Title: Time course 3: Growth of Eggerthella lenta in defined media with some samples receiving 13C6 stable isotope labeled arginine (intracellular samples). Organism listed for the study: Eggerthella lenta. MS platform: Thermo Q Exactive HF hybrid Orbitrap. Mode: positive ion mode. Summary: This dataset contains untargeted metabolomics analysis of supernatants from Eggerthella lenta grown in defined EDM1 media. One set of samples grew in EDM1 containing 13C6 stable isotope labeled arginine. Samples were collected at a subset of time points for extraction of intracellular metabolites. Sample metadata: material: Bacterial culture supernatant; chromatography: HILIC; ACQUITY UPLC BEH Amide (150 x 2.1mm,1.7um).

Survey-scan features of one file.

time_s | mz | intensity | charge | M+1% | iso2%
68 | 224.2007 | 2.5e5 | - | - | -
68 | 180.1596 | 2.2e5 | - | - | -
68 | 120.1035 | 1.2e5 | - | - | -
68 | 102.0550 | 1.1e5 | - | - | -
69 | 97.0761 | 3.7e5 | - | - | -
69 | 213.2079 | 2.3e5 | - | - | -
69 | 214.9769 | 2.2e5 | - | - | -
69 | 199.1809 | 2.0e5 | - | - | -
69 | 166.0977 | 2.0e5 | - | - | -
69 | 202.1226 | 2.0e5 | - | - | -
69 | 74.0602 | 1.3e5 | - | - | -
69 | 136.0619 | 1.2e5 | - | - | -
69 | 136.0758 | 1.0e5 | - | - | -
69 | 103.1230 | 9.9e4 | - | - | -
69 | 94.0653 | 9.5e4 | - | - | -
69 | 182.9948 | 3.0e5 | - | - | -
69 | 144.9763 | 2.4e5 | - | - | -
69 | 74.0847 | 1.9e5 | - | - | -
69 | 114.0663 | 1.2e5 | - | - | -
69 | 127.9795 | 1.2e5 | - | - | -
69 | 158.0965 | 8.6e4 | - | - | -
69 | 173.9850 | 8.4e4 | - | - | -
69 | 121.0397 | 6.7e4 | - | - | -
69 | 409.8206 | 6.7e4 | - | - | -
70 | 214.1120 | 4.2e5 | - | - | -
70 | 148.1333 | 3.2e5 | - | - | -
70 | 216.1598 | 2.6e5 | - | - | -
70 | 104.9590 | 9.6e4 | - | - | -
70 | 261.2175 | 9.3e4 | - | - | -
70 | 68.0496 | 4.9e4 | - | - | -
70 | 192.1382 | 2.6e5 | - | - | -
70 | 233.9149 | 1.3e5 | - | - | -
70 | 540.7243 | 1.0e5 | - | - | -
70 | 117.1023 | 8.3e4 | - | - | -
70 | 195.1231 | 7.4e4 | - | - | -
70 | 172.1528 | 6.5e4 | - | - | -
70 | 93.0739 | 5.6e4 | - | - | -
70 | 129.9587 | 2.3e5 | - | - | -
70 | 141.9679 | 2.0e5 | - | - | -
70 | 174.9533 | 1.8e5 | - | - | -
70 | 235.9134 | 1.4e5 | - | - | -
70 | 84.0445 | 6.1e4 | - | - | -
71 | 172.9565 | 5.1e5 | - | - | -
71 | 141.9534 | 4.8e5 | - | - | -
71 | 61.0398 | 2.4e5 | - | - | -
71 | 302.9161 | 1.1e5 | - | - | -
71 | 320.8836 | 9.1e4 | - | - | -
71 | 155.1181 | 6.6e4 | - | - | -
71 | 297.9174 | 6.5e4 | - | - | -
71 | 119.9753 | 5.9e4 | - | - | -
72 | 200.9961 | 4.8e5 | - | - | -
72 | 99.0121 | 1.0e5 | - | - | -
72 | 197.9800 | 8.0e4 | - | - | -
72 | 474.8464 | 7.8e4 | - | - | -
72 | 182.9419 | 6.6e4 | - | - | -
72 | 299.9128 | 5.0e5 | - | - | -
72 | 158.9489 | 4.5e5 | - | - | -
72 | 214.0354 | 3.6e5 | - | - | -
72 | 201.9915 | 2.8e5 | - | - | -
72 | 378.8134 | 2.4e5 | - | - | -
72 | 318.8867 | 1.7e5 | - | - | -
72 | 115.9794 | 1.5e5 | - | - | -
72 | 363.7896 | 1.4e5 | - | - | -
72 | 304.9025 | 1.4e5 | - | - | -
72 | 537.7264 | 1.4e5 | - | - | -
72 | 108.0809 | 1.3e5 | - | - | -
72 | 277.8603 | 1.3e5 | - | - | -
72 | 360.8207 | 1.2e5 | - | - | -
72 | 462.7274 | 9.9e4 | - | - | -
72 | 74.0854 | 9.7e4 | - | - | -
72 | 290.8873 | 9.6e4 | - | - | -
72 | 201.8654 | 9.2e4 | - | - | -
72 | 176.9598 | 8.6e4 | - | - | -
72 | 368.7935 | 7.6e4 | - | - | -
72 | 283.8981 | 7.6e4 | - | - | -
72 | 363.8016 | 6.3e4 | - | - | -
73 | 160.9645 | 3.0e5 | - | - | -
73 | 87.0041 | 1.7e5 | - | - | -
73 | 99.0133 | 1.7e5 | - | - | -
73 | 141.9692 | 1.3e5 | - | - | -
73 | 258.8860 | 1.2e5 | - | - | -
73 | 201.9761 | 1.1e5 | - | - | -
73 | 174.1278 | 9.9e4 | - | - | -
73 | 437.7969 | 7.6e4 | - | - | -
73 | 177.9801 | 7.9e4 | - | - | -
73 | 144.9515 | 6.5e4 | - | - | -
74 | 375.9405 | 6.1e5 | - | - | -
74 | 188.0156 | 5.5e5 | - | - | -
74 | 91.0543 | 5.2e5 | - | - | -
74 | 482.8395 | 4.5e5 | - | - | -
74 | 190.0161 | 4.1e5 | - | - | -
74 | 154.9903 | 3.9e5 | - | - | -
74 | 230.0107 | 3.8e5 | - | - | -
74 | 163.9906 | 3.6e5 | - | - | -
74 | 376.9392 | 3.6e5 | - | - | -
74 | 416.9673 | 3.0e5 | - | - | -
74 | 192.0118 | 1.4e5 | - | - | -
74 | 243.2071 | 1.3e5 | - | - | -
74 | 109.0225 | 1.1e5 | - | - | -
74 | 98.0136 | 1.0e5 | - | - | -
74 | 140.9668 | 1.0e5 | - | - | -
74 | 117.9596 | 1.0e5 | - | - | -
74 | 196.0483 | 8.9e4 | - | - | -
74 | 197.1670 | 8.7e4 | - | - | -
74 | 182.9678 | 5.4e4 | - | - | -
74 | 97.9325 | 5.1e4 | - | - | -
74 | 89.5068 | 5.9e5 | - | - | -
74 | 141.9653 | 4.0e5 | - | - | -
74 | 395.9465 | 3.7e5 | - | - | -
74 | 336.9091 | 3.6e5 | - | - | -
74 | 97.5144 | 3.2e5 | - | - | -
74 | 272.0344 | 2.9e5 | - | - | -
74 | 454.8447 | 2.1e5 | - | - | -
74 | 449.8659 | 1.5e5 | - | - | -
74 | 184.5399 | 1.4e5 | - | - | -
74 | 122.9640 | 1.4e5 | - | - | -
74 | 99.9691 | 1.3e5 | - | - | -
74 | 77.9988 | 1.3e5 | - | - | -
74 | 400.8218 | 9.2e4 | - | - | -
74 | 214.1802 | 8.8e4 | - | - | -
74 | 233.1219 | 8.8e4 | - | - | -
74 | 196.2200 | 7.5e4 | - | - | -
74 | 337.1212 | 7.1e4 | - | - | -
75 | 111.0203 | 4.3e5 | - | - | -
75 | 99.5123 | 4.1e5 | - | - | -
75 | 112.0180 | 1.8e5 | - | - | -
75 | 89.1074 | 1.3e5 | - | - | -
75 | 390.8375 | 6.4e4 | - | - | -
75 | 90.5070 | 5.4e4 | - | - | -
75 | 159.0267 | 6.5e4 | - | - | -
76 | 213.9826 | 6.1e5 | - | - | -
76 | 359.9126 | 5.1e5 | - | - | -
77 | 130.0652 | 6.8e5 | - | - | -
77 | 375.9202 | 5.1e5 | - | - | -
77 | 521.8506 | 1.8e5 | - | - | -
77 | 88.0951 | 6.6e4 | - | - | -
77 | 200.0744 | 5.5e4 | - | - | -
77 | 127.0866 | 5.1e4 | - | - | -
77 | 161.9734 | 4.9e4 | - | - | -
77 | 141.9528 | 4.2e5 | - | - | -
77 | 198.1768 | 2.5e5 | - | - | -
77 | 272.2222 | 1.7e5 | - | - | -
77 | 139.0868 | 1.2e5 | - | - | -
77 | 196.1548 | 8.5e4 | - | - | -
77 | 137.9985 | 7.1e4 | - | - | -
78 | 224.0123 | 2.8e5 | - | - | -
78 | 140.1072 | 8.7e4 | - | - | -
78 | 234.1152 | 6.3e4 | - | - | -
78 | 112.0758 | 6.2e4 | - | - | -
78 | 158.0348 | 5.8e4 | - | - | -
78 | 165.1390 | 4.9e4 | - | - | -
79 | 213.9745 | 5.1e4 | - | - | -
79 | 221.2018 | 1.1e5 | - | - | -
79 | 314.8500 | 8.8e4 | - | - | -
79 | 258.2066 | 8.0e4 | - | - | -
79 | 74.0983 | 5.1e5 | - | - | -
79 | 182.9946 | 3.0e5 | - | - | -
79 | 215.1052 | 1.5e5 | - | - | -
79 | 99.0137 | 1.3e5 | - | - | -
80 | 144.9502 | 6.2e4 | - | - | -
81 | 339.1370 | 2.3e5 | - | - | -
81 | 166.0322 | 2.0e5 | - | - | -
81 | 74.0850 | 1.4e5 | - | - | -
81 | 208.1698 | 1.1e5 | - | - | -
81 | 182.9694 | 8.8e4 | - | - | -
81 | 177.9800 | 6.7e4 | - | - | -
81 | 195.1233 | 5.5e4 | - | - | -
81 | 290.9127 | 5.5e4 | - | - | -
81 | 144.9706 | 5.4e4 | - | - | -
81 | 213.0774 | 5.3e4 | - | - | -
81 | 368.7940 | 5.2e4 | - | - | -
81 | 539.7252 | 5.8e4 | - | - | -
81 | 105.0700 | 5.3e4 | - | - | -
81 | 164.0166 | 5.0e4 | - | - | -
82 | 214.1275 | 8.2e4 | - | - | -
82 | 214.0495 | 7.4e4 | - | - | -
83 | 275.2332 | 3.4e5 | - | - | -
83 | 214.0286 | 2.3e5 | - | - | -
83 | 141.9895 | 1.2e5 | - | - | -
83 | 99.0137 | 1.1e5 | - | - | -
83 | 177.9991 | 1.1e5 | - | - | -
83 | 145.0142 | 6.3e4 | - | - | -
83 | 184.1692 | 4.2e4 | - | - | -
83 | 214.1482 | 3.7e5 | - | - | -
83 | 141.9524 | 3.5e5 | - | - | -
83 | 538.7232 | 2.2e5 | - | - | -
83 | 183.0313 | 1.1e5 | - | - | -
83 | 432.8229 | 1.0e5 | - | - | -
83 | 97.9650 | 7.8e4 | - | - | -
83 | 98.0136 | 7.3e4 | - | - | -
83 | 217.0978 | 7.1e4 | - | - | -
83 | 199.0009 | 6.4e4 | - | - | -
83 | 234.1151 | 6.2e4 | - | - | -
83 | 540.7242 | 5.3e4 | - | - | -
83 | 198.2373 | 4.2e4 | - | - | -
84 | 182.9413 | 9.4e4 | - | - | -
84 | 184.1811 | 7.9e4 | - | - | -
84 | 196.1883 | 7.2e4 | - | - | -
84 | 112.1122 | 6.2e4 | - | - | -
84 | 437.8148 | 5.6e4 | - | - | -
84 | 290.8878 | 5.3e4 | - | - | -
84 | 94.0653 | 6.4e4 | - | - | -
84 | 362.8023 | 5.6e4 | - | - | -
84 | 144.9511 | 5.3e4 | - | - | -
84 | 127.0391 | 4.9e4 | - | - | -
85 | 141.9534 | 3.8e5 | - | - | -
85 | 182.9758 | 3.1e5 | - | - | -
85 | 144.9769 | 1.6e5 | - | - | -
85 | 214.1190 | 1.1e5 | - | - | -
85 | 318.9079 | 8.7e4 | - | - | -
85 | 228.0081 | 7.9e4 | - | - | -
85 | 146.9736 | 7.3e4 | - | - | -
85 | 99.0554 | 5.6e4 | - | - | -
85 | 99.0917 | 5.2e4 | - | - | -
85 | 218.0912 | 5.0e4 | - | - | -
86 | 196.1179 | 5.2e4 | - | - | -
86 | 261.2175 | 2.5e5 | - | - | -
86 | 183.9845 | 1.5e5 | - | - | -
86 | 90.0915 | 8.0e4 | - | - | -
86 | 223.0544 | 5.9e4 | - | - | -
86 | 141.9710 | 5.5e4 | - | - | -
86 | 183.9621 | 4.5e4 | - | - | -
87 | 215.1042 | 1.3e5 | - | - | -
87 | 99.0137 | 1.2e5 | - | - | -
87 | 113.0710 | 9.9e4 | - | - | -
87 | 289.0272 | 3.8e5 | - | - | -
87 | 393.9309 | 2.1e5 | - | - | -
87 | 434.9574 | 1.6e5 | - | - | -
87 | 111.5220 | 5.2e4 | - | - | -
87 | 214.1802 | 5.2e4 | - | - | -
87 | 145.0972 | 4.9e4 | - | - | -
88 | 453.3690 | 8.7e4 | - | - | -
88 | 220.1702 | 7.6e4 | - | - | -
88 | 97.9728 | 7.0e4 | - | - | -
88 | 93.0739 | 5.8e4 | - | - | -
88 | 317.9001 | 4.8e4 | - | - | -
88 | 146.9558 | 4.4e4 | - | - | -
88 | 182.0220 | 4.1e4 | - | - | -
88 | 96.0445 | 3.5e5 | - | - | -
88 | 226.0123 | 1.4e5 | - | - | -
88 | 206.0666 | 1.2e5 | - | - | -
88 | 221.9938 | 7.9e4 | - | - | -
88 | 160.1333 | 5.3e4 | - | - | -
89 | 98.9614 | 4.9e5 | - | - | -
89 | 182.9949 | 2.7e5 | - | - | -
89 | 214.0671 | 2.3e5 | - | - | -
89 | 214.1157 | 2.1e5 | - | - | -
89 | 215.1050 | 1.3e5 | - | - | -
89 | 435.8200 | 1.2e5 | - | - | -
89 | 198.1960 | 9.5e4 | - | - | -
89 | 146.9873 | 8.6e4 | - | - | -
89 | 116.0819 | 8.3e4 | - | - | -
89 | 182.9685 | 6.5e4 | - | - | -
89 | 133.9270 | 5.6e4 | - | - | -
89 | 119.0713 | 4.9e4 | - | - | -
89 | 404.8163 | 4.4e4 | - | - | -
89 | 183.0039 | 4.4e4 | - | - | -
89 | 437.1784 | 4.3e4 | - | - | -
89 | 142.9879 | 4.2e4 | - | - | -
89 | 154.1228 | 4.2e4 | - | - | -
89 | 74.0941 | 2.5e5 | - | - | -
89 | 341.9241 | 2.0e5 | - | - | -
89 | 408.7877 | 1.7e5 | - | - | -
89 | 195.9936 | 1.5e5 | - | - | -
89 | 449.8143 | 1.3e5 | - | - | -
89 | 214.0564 | 1.2e5 | - | - | -
89 | 141.9270 | 1.2e5 | - | - | -
89 | 99.0137 | 1.1e5 | - | - | -
89 | 99.9693 | 1.1e5 | - | - | -
89 | 187.0168 | 6.8e4 | - | - | -
89 | 536.7275 | 6.7e4 | - | - | -
89 | 190.1230 | 6.6e4 | - | - | -
89 | 390.7975 | 6.4e4 | - | - | -
89 | 286.2742 | 5.9e4 | - | - | -
89 | 261.1441 | 5.1e4 | - | - | -
89 | 215.0354 | 4.9e4 | - | - | -
89 | 141.9725 | 4.7e4 | - | - | -
89 | 90.0373 | 4.5e4 | - | - | -
89 | 410.8032 | 4.4e4 | - | - | -
90 | 202.1436 | 1.6e5 | - | - | -
90 | 214.9772 | 1.0e5 | - | - | -
90 | 182.9977 | 1.0e5 | - | - | -
90 | 140.9667 | 6.9e4 | - | - | -
90 | 144.9916 | 6.1e4 | - | - | -
90 | 426.7980 | 5.9e4 | - | - | -
90 | 178.9905 | 5.9e4 | - | - | -
90 | 111.0554 | 4.3e4 | - | - | -
90 | 184.1335 | 2.2e5 | - | - | -
91 | 196.1195 | 8.5e4 | - | - | -
91 | 437.8152 | 5.7e4 | - | - | -
91 | 98.9659 | 4.5e4 | - | - | -
92 | 407.8240 | 9.3e4 | - | - | -
92 | 77.9988 | 6.7e4 | - | - | -
92 | 298.8932 | 6.4e4 | - | - | -
92 | 228.2320 | 4.4e4 | - | - | -
92 | 651.6805 | 4.3e4 | - | - | -
92 | 196.2223 | 4.2e4 | - | - | -
92 | 299.8899 | 4.2e4 | - | - | -
93 | 97.9651 | 6.3e4 | - | - | -
93 | 394.7936 | 5.6e4 | - | - | -
93 | 84.0445 | 2.2e5 | - | - | -
93 | 97.0397 | 1.7e5 | - | - | -
93 | 197.1675 | 1.0e5 | - | - | -
93 | 140.9667 | 6.9e4 | - | - | -
93 | 214.2049 | 5.8e4 | - | - | -
93 | 122.9641 | 4.5e4 | - | - | -
93 | 219.0483 | 4.2e4 | - | - | -
94 | 214.1454 | 3.1e5 | - | - | -
94 | 198.1768 | 2.5e5 | - | - | -
94 | 145.9894 | 4.6e4 | - | - | -
94 | 84.9458 | 4.5e4 | - | - | -
94 | 214.0603 | 1.1e5 | - | - | -
94 | 141.9463 | 5.9e4 | - | - | -
95 | 110.0201 | 6.1e5 | - | - | -
96 | 302.2692 | 1.9e5 | - | - | -
96 | 355.8768 | 6.3e4 | - | - | -
96 | 201.9763 | 5.1e4 | - | - | -
96 | 223.0544 | 5.0e4 | - | - | -
96 | 188.1284 | 6.8e5 | - | - | -
96 | 198.1767 | 2.6e5 | - | - | -
96 | 233.1863 | 2.3e5 | - | - | -
96 | 283.0742 | 1.3e5 | - | - | -
96 | 224.9884 | 1.2e5 | - | - | -
96 | 272.2949 | 8.9e4 | - | - | -
96 | 182.9699 | 8.9e4 | - | - | -
96 | 157.1701 | 8.7e4 | - | - | -
96 | 197.1683 | 8.6e4 | - | - | -
96 | 136.1122 | 7.1e4 | - | - | -
96 | 196.1520 | 7.0e4 | - | - | -
96 | 494.8121 | 7.0e4 | - | - | -
96 | 98.0601 | 6.8e4 | - | - | -
97 | 96.9610 | 1.9e5 | - | - | -
97 | 304.8919 | 1.4e5 | - | - | -
97 | 94.0652 | 6.3e4 | - | - | -
97 | 152.1071 | 6.0e4 | - | - | -
98 | 354.9322 | 1.4e5 | - | - | -
98 | 183.0298 | 8.8e4 | - | - | -
98 | 182.0220 | 7.3e4 | - | - | -
98 | 196.2197 | 7.1e4 | - | - | -
98 | 196.1873 | 5.5e4 | - | - | -
98 | 143.0897 | 5.2e4 | - | - | -
98 | 232.1131 | 5.1e4 | - | - | -
98 | 117.1104 | 4.9e4 | - | - | -
98 | 92.0370 | 5.5e5 | - | - | -
98 | 141.9524 | 2.9e5 | - | - | -
98 | 74.0943 | 2.2e5 | - | - | -
98 | 328.8924 | 1.1e5 | - | - | -
98 | 110.0602 | 1.0e5 | - | - | -
98 | 141.9901 | 9.6e4 | - | - | -
98 | 108.5176 | 7.0e4 | - | - | -
98 | 78.0422 | 5.9e4 | - | - | -
98 | 110.0201 | 6.5e5 | - | - | -
98 | 98.0137 | 6.2e4 | - | - | -
99 | 214.0296 | 1.9e5 | - | - | -
99 | 240.1812 | 1.1e5 | - | - | -
99 | 153.1388 | 5.3e4 | - | - | -
100 | 195.1230 | 6.8e5 | 1 | 10 | -
100 | 205.0002 | 1.5e5 | - | - | -
100 | 452.8504 | 1.4e5 | - | - | -
100 | 349.9469 | 1.1e5 | - | - | -
100 | 324.9308 | 7.5e4 | - | - | -
100 | 205.9981 | 7.3e4 | - | - | -
100 | 552.7751 | 6.6e4 | - | - | -
100 | 347.9465 | 4.0e5 | - | - | -
100 | 306.9199 | 2.9e5 | - | - | -
100 | 182.9757 | 2.4e5 | - | - | -
100 | 284.1878 | 1.4e5 | - | - | -
100 | 202.0164 | 1.4e5 | - | - | -
100 | 182.9980 | 1.2e5 | - | - | -
100 | 140.9668 | 9.5e4 | - | - | -
100 | 160.9898 | 8.6e4 | - | - | -
100 | 210.9914 | 8.3e4 | - | - | -
100 | 99.0135 | 7.7e4 | - | - | -
100 | 97.9648 | 6.8e4 | - | - | -
100 | 228.2323 | 5.5e4 | - | - | -
100 | 89.0710 | 5.3e4 | - | - | -
101 | 196.1554 | 4.5e5 | - | - | -
101 | 168.1232 | 4.1e5 | - | - | -
101 | 141.9516 | 3.0e5 | - | - | -
101 | 89.0597 | 2.4e5 | - | - | -
101 | 107.0703 | 1.9e5 | - | - | -
101 | 214.0639 | 1.4e5 | - | - | -
101 | 214.1195 | 1.2e5 | - | - | -
101 | 331.9166 | 8.5e4 | - | - | -
101 | 133.0860 | 7.9e4 | - | - | -
101 | 124.0969 | 7.2e4 | - | - | -
101 | 214.1294 | 6.8e4 | - | - | -
101 | 112.0758 | 6.8e4 | - | - | -
101 | 219.0481 | 5.3e4 | - | - | -
101 | 505.7494 | 4.7e4 | - | - | -
101 | 198.1768 | 2.7e5 | - | - | -
101 | 373.9622 | 2.6e5 | - | - | -
101 | 217.0978 | 7.4e4 | - | - | -
101 | 316.3210 | 4.6e4 | - | - | -
101 | 146.9547 | 4.5e4 | - | - | -
102 | 117.9596 | 5.9e4 | - | - | -
102 | 173.0787 | 5.3e4 | - | - | -
102 | 93.0739 | 5.2e4 | - | - | -
102 | 437.8152 | 4.3e4 | - | - | -
102 | 199.0009 | 4.1e4 | - | - | -
